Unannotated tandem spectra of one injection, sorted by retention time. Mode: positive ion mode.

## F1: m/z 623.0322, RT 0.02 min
289.930 : 4
325.202 : 6
331.944 : 7
351.948 : 7
393.963 : 15
413.970 : 9
415.965 : 10
455.982 : 14
457.979 : 5
475.990 : 15
477.985 : 30
540.004 : 79
541.005 : 10
558.014 : 24
623.032 : 100

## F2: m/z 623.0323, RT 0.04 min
289.931 : 5
290.914 : 4
325.203 : 4
331.943 : 6
351.952 : 5
393.963 : 16
413.971 : 8
415.966 : 8
455.982 : 13
475.989 : 17
477.984 : 31
540.003 : 74
541.008 : 9
558.016 : 26
623.032 : 100

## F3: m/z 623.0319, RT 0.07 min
289.930 : 6
325.203 : 6
331.942 : 7
351.948 : 6
393.963 : 14
413.971 : 10
415.965 : 10
455.982 : 13
457.979 : 5
475.990 : 15
477.983 : 29
540.004 : 79
541.004 : 10
558.016 : 24
623.031 : 100

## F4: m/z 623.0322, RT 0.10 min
289.930 : 5
325.202 : 7
331.943 : 8
351.952 : 5
393.964 : 16
395.959 : 4
413.970 : 11
415.966 : 9
455.982 : 13
457.977 : 5
475.988 : 17
477.985 : 30
540.004 : 78
541.004 : 9
558.015 : 26
623.031 : 100

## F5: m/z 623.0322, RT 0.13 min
269.924 : 4
289.929 : 4
325.205 : 6
329.948 : 4
331.945 : 11
351.950 : 6
393.963 : 17
395.957 : 5
413.970 : 10
415.965 : 11
455.983 : 17
457.978 : 5
475.989 : 19
477.985 : 33
540.004 : 86
541.008 : 10
558.015 : 30
623.031 : 100

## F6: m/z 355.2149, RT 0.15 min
191.081 : 3
215.125 : 2
227.009 : 3
325.167 : 3
340.180 : 3
353.196 : 3
355.214 : 100

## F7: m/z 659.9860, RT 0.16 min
325.203 : 14
326.214 : 3
327.220 : 9
339.184 : 24
340.187 : 9
341.199 : 100
342.203 : 27
343.215 : 28
344.218 : 6
345.230 : 10
353.197 : 4
354.212 : 2
355.179 : 30
355.216 : 79
356.186 : 12
356.219 : 26
357.193 : 28
358.196 : 3
359.209 : 10
359.245 : 3
360.212 : 2
373.194 : 3

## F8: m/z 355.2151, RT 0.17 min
93.039 : 5
95.054 : 3
131.057 : 4
164.056 : 3
353.199 : 4
355.214 : 100

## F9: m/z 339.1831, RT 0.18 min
83.052 : 14
106.043 : 14
109.033 : 11
116.967 : 10
135.090 : 12
145.077 : 10
147.090 : 10
149.075 : 12
191.046 : 13
219.930 : 10
337.145 : 10
339.182 : 100

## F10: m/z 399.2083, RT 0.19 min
154.944 : 10
182.942 : 44
184.935 : 12
190.966 : 11
198.918 : 9
200.953 : 46
201.956 : 13
202.952 : 30
214.981 : 9
218.936 : 13
218.965 : 100
219.968 : 45
220.964 : 26
221.963 : 13
222.924 : 10
232.991 : 9
240.933 : 10
258.952 : 18
260.989 : 9
280.951 : 13
288.944 : 11
289.939 : 10
296.930 : 13
333.956 : 9
335.952 : 9
339.182 : 9
348.930 : 13
399.208 : 64

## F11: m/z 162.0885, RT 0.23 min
58.026 : 2
60.042 : 1
60.912 : 1
60.991 : 1
70.975 : 1
75.007 : 1
84.993 : 1
86.026 : 2
101.029 : 2
102.060 : 15
103.008 : 2
103.063 : 1
114.061 : 1
116.077 : 9
117.082 : 1
128.081 : 1
130.059 : 2
146.055 : 1
160.074 : 1
162.089 : 100

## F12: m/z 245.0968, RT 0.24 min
110.029 : 4
118.094 : 3
136.036 : 5
137.044 : 28
138.029 : 4
138.050 : 7
149.046 : 4
150.054 : 20
151.061 : 9
153.041 : 5
155.057 : 8
163.063 : 7
166.051 : 4
168.066 : 6
169.050 : 3
170.059 : 4
183.054 : 5
184.062 : 24
185.070 : 7
186.079 : 100
187.083 : 7
197.072 : 4
198.059 : 5
199.052 : 4
199.087 : 7
209.072 : 11
230.072 : 29
245.097 : 48

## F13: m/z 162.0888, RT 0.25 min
58.028 : 2
60.044 : 1
60.991 : 2
70.029 : 1
70.976 : 1
75.008 : 1
81.022 : 1
84.046 : 1
84.994 : 1
85.019 : 1
86.027 : 1
86.063 : 1
91.021 : 1
101.028 : 2
102.032 : 1
102.060 : 19
103.006 : 2
103.061 : 1
114.061 : 1
115.032 : 1
116.078 : 10
117.078 : 1
128.078 : 1
130.058 : 3
144.074 : 1
160.074 : 2
162.089 : 100

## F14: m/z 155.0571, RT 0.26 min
68.012 : 2
95.028 : 19
109.045 : 100
110.053 : 59
111.059 : 7
137.045 : 11
155.057 : 43

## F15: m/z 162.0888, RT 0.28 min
58.029 : 2
60.043 : 1
60.989 : 3
68.995 : 1
72.010 : 2
84.049 : 1
86.026 : 12
86.064 : 1
87.029 : 1
88.040 : 1
91.021 : 2
97.060 : 1
100.081 : 1
101.028 : 24
102.031 : 1
102.059 : 18
103.006 : 3
111.026 : 2
112.987 : 1
116.078 : 9
117.082 : 2
128.036 : 1
130.059 : 3
132.015 : 1
144.054 : 3
146.057 : 1
160.084 : 3
162.089 : 100

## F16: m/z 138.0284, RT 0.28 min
65.001 : 5
77.998 : 14
79.006 : 7
91.990 : 1
92.016 : 31
93.024 : 12
94.032 : 56
95.036 : 5
96.012 : 7
105.017 : 1
110.004 : 4
110.030 : 9
119.008 : 4
120.016 : 1
125.017 : 1
136.013 : 3
138.028 : 100

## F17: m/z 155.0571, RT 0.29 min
68.012 : 3
95.028 : 20
109.046 : 100
110.053 : 60
111.059 : 8
137.044 : 7
155.057 : 41

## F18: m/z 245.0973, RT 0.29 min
122.032 : 3
136.039 : 3
137.045 : 27
138.029 : 6
138.051 : 6
141.028 : 3
150.054 : 16
151.060 : 7
153.044 : 3
155.058 : 7
163.063 : 3
166.054 : 3
167.057 : 4
168.067 : 5
170.058 : 4
183.056 : 6
184.063 : 27
185.069 : 5
186.079 : 100
187.082 : 8
194.047 : 4
199.053 : 6
199.089 : 5
209.074 : 8
212.145 : 5
230.072 : 24
231.074 : 4
245.097 : 46

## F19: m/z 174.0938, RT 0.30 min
71.024 : 5
82.030 : 6
83.039 : 8
90.869 : 8
98.065 : 7
103.023 : 11
114.061 : 24
114.096 : 5
115.023 : 11
117.030 : 7
127.033 : 7
128.078 : 19
130.037 : 68
131.044 : 21
131.977 : 5
142.037 : 8
142.059 : 7
143.048 : 28
144.055 : 93
145.057 : 15
146.071 : 18
146.936 : 5
149.988 : 6
156.056 : 10
157.053 : 25
158.060 : 100
159.064 : 12
174.090 : 65

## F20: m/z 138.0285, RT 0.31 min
65.000 : 3
67.015 : 2
77.998 : 14
79.004 : 6
80.013 : 4
83.976 : 1
92.016 : 39
93.024 : 19
94.032 : 54
95.035 : 4
96.013 : 9
105.041 : 2
110.004 : 2
110.029 : 12
111.030 : 1
115.024 : 1
117.027 : 2
119.009 : 4
124.011 : 1
125.019 : 1
136.012 : 2
138.028 : 100

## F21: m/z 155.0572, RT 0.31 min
68.012 : 4
95.027 : 21
109.045 : 100
110.053 : 70
111.059 : 6
137.044 : 10
155.057 : 47

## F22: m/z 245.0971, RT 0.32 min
84.995 : 4
110.030 : 6
136.034 : 4
137.045 : 32
138.027 : 6
138.051 : 7
148.037 : 4
149.044 : 5
150.054 : 24
151.060 : 9
153.041 : 8
155.036 : 4
155.056 : 9
163.062 : 9
168.034 : 4
168.063 : 5
183.055 : 9
184.062 : 25
186.079 : 100
187.081 : 8
194.049 : 4
197.071 : 4
199.052 : 12
199.088 : 5
209.074 : 11
214.159 : 4
230.073 : 28
245.097 : 38

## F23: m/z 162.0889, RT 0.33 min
60.044 : 4
70.975 : 3
84.926 : 3
86.027 : 4
86.061 : 3
101.025 : 4
102.061 : 13
103.007 : 4
103.021 : 3
104.981 : 2
115.024 : 4
116.079 : 11
117.041 : 5
118.032 : 3
127.023 : 2
129.036 : 2
131.025 : 2
131.056 : 2
140.999 : 3
144.057 : 4
157.052 : 2
160.074 : 2
162.089 : 100

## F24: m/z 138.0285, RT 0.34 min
65.000 : 5
66.001 : 2
77.998 : 14
79.006 : 7
80.012 : 2
92.016 : 46
93.023 : 16
94.008 : 2
94.032 : 62
95.035 : 4
96.012 : 5
110.006 : 2
110.030 : 11
120.017 : 2
120.051 : 2
121.064 : 1
124.991 : 1
125.018 : 2
136.013 : 4
138.028 : 100

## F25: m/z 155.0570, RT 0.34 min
95.027 : 13
109.046 : 100
110.053 : 76
111.059 : 7
137.044 : 13
155.056 : 56

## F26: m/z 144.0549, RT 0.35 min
77.003 : 5
91.020 : 12
99.015 : 4
103.024 : 7
104.018 : 4
105.973 : 4
115.024 : 24
116.021 : 4
117.028 : 15
118.912 : 4
121.023 : 5
121.989 : 5
127.025 : 5
128.028 : 9
129.031 : 9
136.996 : 12
142.039 : 7
144.055 : 100

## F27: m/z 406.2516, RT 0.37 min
95.016 : 15
95.054 : 15
97.033 : 13
109.033 : 22
117.042 : 15
119.055 : 13
121.034 : 14
121.073 : 21
125.030 : 17
125.068 : 15
131.058 : 22
133.074 : 22
135.053 : 13
147.054 : 14
147.090 : 18
149.068 : 22
157.075 : 17
159.095 : 15
161.072 : 31
163.088 : 13
165.068 : 13
171.095 : 17
175.052 : 13
177.068 : 21
199.094 : 19
336.239 : 19
404.236 : 26
406.252 : 100

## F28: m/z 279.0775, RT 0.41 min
65.001 : 2
92.017 : 30
93.022 : 3
95.028 : 4
107.030 : 3
108.014 : 59
109.017 : 4
110.030 : 3
122.043 : 8
123.049 : 3
124.059 : 100
125.060 : 7
155.987 : 44
156.991 : 3
186.012 : 36
204.024 : 44
205.027 : 5
213.095 : 17
214.097 : 2
279.077 : 12

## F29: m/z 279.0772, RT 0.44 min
92.016 : 32
93.021 : 4
95.028 : 5
107.029 : 2
108.014 : 64
109.017 : 3
110.030 : 4
122.043 : 10
123.050 : 4
124.059 : 100
125.045 : 4
125.061 : 8
155.987 : 44
156.989 : 3
186.012 : 35
187.014 : 2
204.024 : 48
205.027 : 4
206.020 : 3
213.095 : 21
214.099 : 3
279.078 : 13

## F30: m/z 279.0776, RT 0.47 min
65.001 : 4
91.021 : 4
92.016 : 40
93.022 : 5
95.027 : 7
96.034 : 4
107.056 : 3
108.014 : 66
109.019 : 5
110.030 : 4
120.028 : 3
122.043 : 8
123.049 : 6
124.058 : 100
125.061 : 9
143.059 : 4
145.075 : 6
147.090 : 4
155.987 : 45
156.989 : 4
181.079 : 4
186.011 : 37
187.014 : 4
188.010 : 6
204.025 : 52
205.027 : 7
213.096 : 20
279.077 : 11

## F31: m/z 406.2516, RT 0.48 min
105.038 : 41
109.034 : 37
119.056 : 34
123.016 : 34
135.054 : 48
137.033 : 25
137.069 : 31
157.074 : 27
159.058 : 27
159.095 : 29
161.071 : 58
169.078 : 35
185.075 : 37
187.089 : 29
197.111 : 25
205.065 : 39
327.184 : 33
360.206 : 32
373.156 : 25
375.167 : 23
387.170 : 32
388.174 : 25
389.184 : 38
390.253 : 27
404.164 : 36
404.238 : 86
404.269 : 46
406.252 : 100

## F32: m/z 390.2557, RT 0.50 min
93.036 : 13
109.037 : 14
119.056 : 12
121.037 : 29
125.033 : 14
129.043 : 16
131.059 : 16
135.054 : 17
143.063 : 14
145.074 : 28
147.056 : 28
149.074 : 12
159.057 : 13
161.076 : 16
163.052 : 14
165.070 : 12
169.078 : 16
189.070 : 12
205.102 : 15
217.104 : 11
253.146 : 11
329.206 : 12
345.154 : 16
360.246 : 12
372.244 : 12
388.172 : 27
388.240 : 28
390.254 : 100

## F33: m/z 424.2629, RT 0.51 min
95.052 : 25
98.063 : 25
105.040 : 32
109.034 : 33
123.052 : 36
131.058 : 23
133.073 : 34
135.053 : 43
137.069 : 24
139.049 : 33
143.059 : 29
151.052 : 42
159.093 : 28
161.074 : 47
163.051 : 32
163.087 : 25
167.048 : 28
171.097 : 33
173.076 : 31
201.106 : 42
376.245 : 37
405.183 : 32
406.200 : 29
421.175 : 42
422.181 : 35
422.246 : 74
422.281 : 43
424.265 : 100

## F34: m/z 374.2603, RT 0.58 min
79.018 : 14
91.020 : 18
95.017 : 13
97.032 : 12
105.040 : 21
107.054 : 25
119.056 : 14
121.037 : 12
121.074 : 18
131.058 : 22
133.074 : 26
136.056 : 13
143.060 : 15
145.074 : 18
147.054 : 18
149.069 : 20
157.075 : 18
163.052 : 12
169.080 : 15
175.053 : 15
175.090 : 18
177.073 : 12
187.091 : 16
195.097 : 12
197.113 : 14
249.135 : 14
356.247 : 15
374.259 : 100

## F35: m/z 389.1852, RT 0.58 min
81.034 : 9
93.037 : 11
95.053 : 10
105.038 : 10
143.058 : 8
147.055 : 17
157.076 : 10
161.072 : 9
173.072 : 8
177.071 : 12
189.069 : 9
197.113 : 11
213.107 : 9
315.144 : 8
317.123 : 9
333.158 : 14
341.166 : 12
343.137 : 15
343.177 : 10
345.194 : 11
346.194 : 17
359.177 : 19
360.211 : 8
371.177 : 13
373.149 : 10
373.215 : 8
387.169 : 20
389.185 : 100

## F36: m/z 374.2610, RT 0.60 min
91.022 : 12
95.017 : 14
108.051 : 11
119.055 : 13
129.042 : 15
131.059 : 14
133.074 : 12
135.054 : 19
135.088 : 15
144.063 : 11
145.076 : 30
147.093 : 12
157.077 : 18
159.056 : 12
161.071 : 16
169.077 : 29
171.094 : 15
173.072 : 30
177.072 : 14
183.094 : 13
199.094 : 11
209.113 : 14
211.129 : 14
213.109 : 16
338.236 : 12
356.246 : 26
358.225 : 12
374.260 : 100

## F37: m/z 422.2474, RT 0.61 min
119.054 : 11
123.051 : 8
131.056 : 8
133.072 : 9
149.071 : 9
171.095 : 10
175.089 : 10
203.088 : 8
206.096 : 14
207.112 : 8
220.115 : 7
232.117 : 9
263.109 : 9
331.138 : 8
343.203 : 8
344.177 : 7
358.229 : 49
359.228 : 12
361.156 : 9
361.220 : 11
374.224 : 8
376.240 : 100
377.244 : 25
387.171 : 14
389.185 : 43
390.192 : 15
420.227 : 10
422.242 : 15

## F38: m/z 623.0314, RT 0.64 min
289.930 : 4
290.915 : 4
331.941 : 8
351.951 : 8
393.962 : 18
413.971 : 11
415.966 : 13
455.983 : 16
457.979 : 5
475.988 : 18
477.985 : 30
540.004 : 77
541.006 : 10
558.013 : 26
623.032 : 100

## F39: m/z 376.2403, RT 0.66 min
95.053 : 16
107.055 : 31
119.057 : 15
121.073 : 18
131.060 : 16
133.074 : 25
135.054 : 17
145.075 : 36
147.057 : 30
147.092 : 16
157.076 : 21
159.056 : 18
159.094 : 14
161.072 : 16
163.051 : 24
171.094 : 19
177.069 : 22
183.095 : 22
187.091 : 15
195.097 : 15
201.107 : 14
203.086 : 15
209.116 : 21
213.107 : 14
317.127 : 16
358.228 : 15
374.194 : 25
376.239 : 100

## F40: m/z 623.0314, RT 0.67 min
269.920 : 3
275.111 : 4
289.931 : 3
331.943 : 6
351.950 : 5
393.962 : 11
413.970 : 10
415.965 : 10
455.981 : 13
457.980 : 6
475.988 : 15
477.985 : 28
478.985 : 4
540.004 : 73
541.006 : 7
558.015 : 25
623.032 : 100

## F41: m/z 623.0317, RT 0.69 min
289.930 : 6
331.944 : 7
333.942 : 4
351.950 : 6
353.948 : 5
393.964 : 15
413.969 : 9
415.968 : 9
455.983 : 13
457.978 : 5
475.989 : 17
477.983 : 29
540.004 : 76
541.006 : 8
558.015 : 21
623.032 : 100

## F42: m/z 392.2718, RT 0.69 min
93.037 : 30
95.017 : 33
105.040 : 42
107.055 : 34
109.034 : 31
131.058 : 30
133.074 : 39
135.053 : 43
143.058 : 28
145.075 : 49
151.088 : 26
159.056 : 40
159.094 : 31
161.070 : 28
169.078 : 25
173.076 : 38
175.090 : 26
187.092 : 31
197.111 : 29
199.095 : 24
207.079 : 23
218.097 : 25
315.151 : 23
373.154 : 31
373.194 : 35
390.186 : 64
390.254 : 52
392.276 : 100

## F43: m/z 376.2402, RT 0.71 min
93.037 : 12
95.053 : 11
105.039 : 14
107.055 : 18
119.056 : 18
121.073 : 14
131.057 : 22
133.074 : 29
143.059 : 15
145.076 : 20
147.055 : 13
151.087 : 13
157.077 : 32
159.058 : 12
159.093 : 15
161.073 : 14
163.052 : 14
169.078 : 19
173.111 : 12
183.095 : 19
187.055 : 18
195.097 : 11
197.113 : 15
209.113 : 12
211.093 : 13
255.126 : 12
358.231 : 16
376.240 : 100

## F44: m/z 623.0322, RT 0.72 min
289.927 : 4
331.944 : 8
333.941 : 4
351.951 : 8
393.964 : 15
395.958 : 4
413.974 : 10
415.969 : 10
455.982 : 13
457.978 : 5
475.988 : 16
477.985 : 31
540.004 : 77
541.006 : 10
558.015 : 25
559.019 : 4
623.032 : 100

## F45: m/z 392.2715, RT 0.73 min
105.039 : 27
107.055 : 47
109.071 : 23
119.057 : 45
123.051 : 27
131.058 : 50
133.073 : 52
135.054 : 38
143.058 : 31
149.072 : 28
151.052 : 30
157.077 : 30
159.056 : 30
159.089 : 30
161.071 : 24
163.053 : 33
169.079 : 28
171.092 : 33
173.074 : 23
187.054 : 32
195.098 : 27
201.109 : 28
347.211 : 36
361.191 : 23
389.190 : 29
390.193 : 70
390.257 : 45
392.269 : 100

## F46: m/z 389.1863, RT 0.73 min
109.072 : 5
119.057 : 12
121.073 : 6
149.036 : 7
151.087 : 6
171.093 : 6
187.052 : 5
187.090 : 5
203.052 : 6
205.065 : 6
213.105 : 5
255.121 : 7
261.100 : 6
289.132 : 5
311.185 : 6
331.142 : 13
333.157 : 8
341.163 : 12
343.142 : 30
344.149 : 9
347.212 : 11
357.157 : 13
358.165 : 5
359.180 : 9
371.173 : 13
373.188 : 5
387.170 : 41
389.184 : 100

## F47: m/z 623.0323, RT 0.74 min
289.931 : 6
331.944 : 9
351.948 : 6
353.944 : 4
393.964 : 16
413.970 : 10
415.965 : 9
455.981 : 14
457.976 : 5
475.989 : 16
477.985 : 29
540.004 : 76
541.004 : 9
558.014 : 26
623.031 : 100

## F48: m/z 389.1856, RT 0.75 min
119.058 : 5
121.072 : 7
131.058 : 10
133.072 : 9
143.058 : 6
147.055 : 8
149.071 : 6
159.092 : 7
161.073 : 8
163.051 : 5
171.094 : 5
173.073 : 6
175.090 : 5
180.078 : 5
185.110 : 6
213.108 : 6
317.162 : 5
331.140 : 6
341.161 : 8
343.142 : 16
344.146 : 7
347.211 : 20
357.168 : 6
359.178 : 5
371.171 : 7
373.186 : 5
387.171 : 27
389.187 : 100

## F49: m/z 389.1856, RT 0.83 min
95.052 : 5
131.057 : 8
133.075 : 6
143.058 : 7
147.055 : 6
155.063 : 6
163.052 : 5
171.093 : 7
175.049 : 6
185.075 : 6
203.048 : 9
275.113 : 6
287.113 : 14
301.129 : 19
315.143 : 6
329.127 : 8
341.124 : 10
341.169 : 6
343.142 : 39
344.148 : 5
355.138 : 8
357.157 : 18
359.176 : 8
369.157 : 9
371.171 : 9
373.193 : 7
387.171 : 29
389.186 : 100

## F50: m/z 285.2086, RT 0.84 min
81.035 : 28
91.019 : 28
93.037 : 32
95.017 : 26
95.053 : 41
105.038 : 66
107.055 : 61
119.057 : 100
121.072 : 33
131.059 : 38
133.074 : 51
135.091 : 25
143.060 : 32
145.075 : 44
147.092 : 33
157.077 : 49
159.093 : 70
161.072 : 33
161.109 : 24
169.077 : 30
171.093 : 36
173.110 : 45
175.088 : 22
185.111 : 22
197.112 : 25
199.127 : 21
211.128 : 33
285.208 : 48

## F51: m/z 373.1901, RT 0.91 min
103.021 : 4
105.041 : 9
107.053 : 8
133.075 : 9
145.077 : 11
147.052 : 4
147.090 : 5
159.056 : 5
160.096 : 5
161.076 : 4
161.109 : 4
163.088 : 4
166.057 : 6
173.105 : 4
181.077 : 4
217.102 : 4
247.115 : 4
315.145 : 5
317.125 : 9
329.160 : 6
330.195 : 4
331.178 : 4
339.179 : 4
343.145 : 5
356.213 : 6
357.198 : 4
371.175 : 36
373.189 : 100

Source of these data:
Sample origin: Sarcophyton glaucum
Acquired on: maXis
Study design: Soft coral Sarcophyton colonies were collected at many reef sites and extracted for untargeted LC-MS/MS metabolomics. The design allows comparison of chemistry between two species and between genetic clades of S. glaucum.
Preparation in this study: Dried coral extracted with dichloromethane-methanol (1:1); internal standard added; reverse-phase C18 LC, ESI positive, maXis QTOF.
Extract: dichloromethane-methanol (1:1)
Method: C18 reverse phase, ESI positive, maXis
Genotype: clade D
Material: soft coral tissue, dried
Latitude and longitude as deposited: 7.54 N, 134.47 E
Data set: Sarcophyton coral samples from Palau
Keywords: coral
Accession: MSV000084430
